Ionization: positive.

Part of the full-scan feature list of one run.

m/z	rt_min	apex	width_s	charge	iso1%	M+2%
436.374	17.54	6.4e1	4	-	-	-
426.388	17.54	5.9e1	5	-	-	-
195.123	17.54	5.2e1	6	-	-	-
802.615	17.54	4.9e1	4	-	-	-
349.287	17.54	4.4e1	10	-	-	-
412.376	17.54	3.9e1	4	-	-	-
563.493	17.55	1.4e2	4	-	-	-
464.411	17.55	1.2e2	5	-	-	-
491.422	17.55	1.0e2	7	-	-	-
451.389	17.55	9.6e1	9	-	-	-
689.521	17.55	8.7e1	3	-	-	-
629.538	17.55	8.4e1	4	-	-	-
704.535	17.55	6.8e1	4	-	-	-
716.675	17.55	6.7e1	4	-	-	-
442.335	17.55	4.2e1	5	-	-	-
908.235	17.55	3.6e1	4	-	-	-
509.455	17.56	1.3e2	13	-	-	-
732.552	17.56	1.2e2	16	-	-	-
478.426	17.56	1.1e2	11	-	-	-
672.508	17.56	9.1e1	8	-	-	-
725.617	17.56	7.0e1	4	-	-	-
623.522	17.56	6.8e1	4	-	-	-
354.281	17.56	5.9e1	5	-	-	-
511.387	17.56	4.7e1	4	-	-	-
612.517	17.56	1.4e2	8	-	-	-
546.484	17.56	1.2e2	3	-	-	-
499.396	17.56	8.0e1	5	-	-	-
434.372	17.56	5.9e1	7	-	-	-
786.617	17.56	5.5e1	5	-	-	-
694.695	17.56	4.6e1	6	-	-	-
707.476	17.56	4.6e1	4	-	-	-
625.631	17.56	4.5e1	3	-	-	-
457.341	17.56	4.1e1	6	-	-	-
760.185	17.56	4.1e1	3	-	-	-
507.444	17.57	1.2e2	2	-	-	-
674.634	17.57	1.1e2	10	-	-	-
621.586	17.57	1.1e2	9	-	-	-
655.546	17.57	8.4e1	4	-	-	-
425.364	17.57	7.9e1	11	-	-	-
525.504	17.57	7.7e1	9	-	-	-
667.554	17.57	7.4e1	4	-	-	-
409.345	17.57	7.2e1	6	-	-	-
611.612	17.57	5.2e1	3	-	-	-
565.526	17.58	1.2e2	3	-	-	-
495.437	17.58	1.1e2	4	-	-	-
540.533	17.58	1.1e2	10	-	-	-
553.533	17.58	9.2e1	3	-	-	-
649.621	17.58	9.1e1	7	-	-	-
746.558	17.58	8.9e1	4	-	-	-
539.525	17.58	8.8e1	5	-	-	-
581.568	17.58	8.4e1	6	-	-	-
793.553	17.58	8.0e1	5	-	-	-
683.578	17.58	6.7e1	4	-	-	-
758.573	17.58	5.1e1	3	-	-	-
834.207	17.58	4.9e1	5	1	76	-
660.618	17.59	1.3e2	12	-	-	-
626.560	17.59	1.3e2	5	-	-	-
659.508	17.59	7.3e1	4	-	-	-
467.422	17.59	6.4e1	3	-	-	-
417.312	17.59	6.3e1	6	-	-	-
801.630	17.59	4.5e1	6	-	-	-
603.535	17.60	1.2e2	10	-	-	-
473.355	17.60	1.1e2	5	-	-	-
617.559	17.60	9.2e1	5	-	-	-
583.473	17.60	9.1e1	5	-	-	-
399.309	17.60	7.3e1	5	-	-	-
232.016	17.60	4.7e1	3	-	-	-
273.165	17.61	1.3e2	31	-	-	-
495.456	17.61	9.4e1	4	-	-	-
598.505	17.61	8.6e1	4	-	-	-
229.143	17.61	6.5e1	3	-	-	-
482.814	17.61	3.5e1	4	-	-	-
489.331	17.61	1.4e2	6	-	-	-
630.570	17.61	1.2e2	5	-	-	-
638.632	17.61	1.0e2	4	-	-	-
611.513	17.61	8.0e1	8	-	-	-
359.237	17.61	7.1e1	3	-	-	-
561.389	17.61	6.0e1	8	-	-	-
527.513	17.61	4.3e1	6	-	-	-
331.207	17.61	4.2e1	7	-	-	-
313.233	17.62	1.2e2	18	-	-	-
781.171	17.62	1.1e2	3	1	72	-
577.393	17.62	7.9e1	3	-	-	-
707.488	17.62	7.3e1	7	-	-	-
779.209	17.62	6.9e1	3	-	-	-
719.540	17.62	6.4e1	7	-	-	-
217.104	17.63	1.2e2	11	-	-	-
429.314	17.63	1.2e2	13	-	-	-
790.227	17.63	1.1e2	4	-	-	-
371.270	17.63	1.1e2	13	-	-	-
575.505	17.63	1.0e2	6	-	-	-
415.295	17.63	1.0e2	30	-	-	-
791.229	17.63	1.0e2	4	1	71	-
593.562	17.63	1.0e2	4	-	-	-
446.321	17.63	8.9e1	4	-	-	-
476.403	17.63	8.3e1	22	-	-	-
498.489	17.63	7.2e1	16	-	-	-
358.257	17.63	6.0e1	6	-	-	-
215.124	17.63	6.0e1	10	-	-	-
635.408	17.63	5.0e1	6	-	-	-
